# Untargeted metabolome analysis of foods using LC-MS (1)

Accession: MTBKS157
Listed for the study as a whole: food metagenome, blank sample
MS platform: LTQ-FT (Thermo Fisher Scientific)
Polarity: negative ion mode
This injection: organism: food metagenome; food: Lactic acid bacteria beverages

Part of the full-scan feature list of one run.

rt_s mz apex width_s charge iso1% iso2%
2000 387.114 7.7e3 65 - - -
2000 383.146 3.6e3 21 - - -
2003 835.360 1.3e4 30 1 30 10
2003 1012.397 5.2e3 13 1 33 -
2003 789.142 4.3e3 14 - - -
2005 949.438 3.7e3 14 - - -
2008 1019.491 5.1e3 11 1 63 -
2008 613.795 4.8e3 30 - - -
2008 552.419 3.6e3 48 - - -
2014 626.770 9.4e3 19 2 63 -
2016 1317.680 1.6e4 11 1 56 28
2016 1122.627 1.2e4 14 1 64 17
2016 641.302 1.1e4 14 - - -
2016 1038.461 9.6e3 11 2 90 -
2016 698.335 6.3e3 14 - - -
2016 1106.557 4.4e3 14 - - -
2016 1404.714 4.2e3 14 1 73 -
2019 944.387 2.1e4 16 1 36 13
2019 1254.550 4.1e3 22 1 48 -
2022 1035.953 5.4e3 25 2 94 -
2022 488.225 4.2e3 30 - - -
2025 675.320 1.7e4 14 1 28 -
2025 613.770 5.0e3 19 - - -
2025 539.727 4.5e3 14 - - -
2027 1078.495 9.6e3 14 1 59 -
2027 966.908 6.1e3 14 1 46 -
2027 459.172 4.7e3 24 1 20 -
2027 1074.485 3.9e3 14 1 49 -
2030 1013.509 1.2e4 11 1 38 -
2030 946.406 3.6e3 16 - - -
2033 552.404 4.1e3 37 - - -
2036 1075.399 1.8e4 15 1 45 13
2036 698.336 1.7e4 13 1 30 -
2036 297.119 8.5e3 29 1 14 -
2036 1126.609 5.8e3 13 1 70 -
2036 613.793 5.5e3 13 - - -
2036 1096.598 3.9e3 19 1 54 -
2038 814.459 1.3e4 12 1 44 37
2038 1242.659 7.3e3 18 1 66 26
2038 613.779 6.2e3 34 - - -
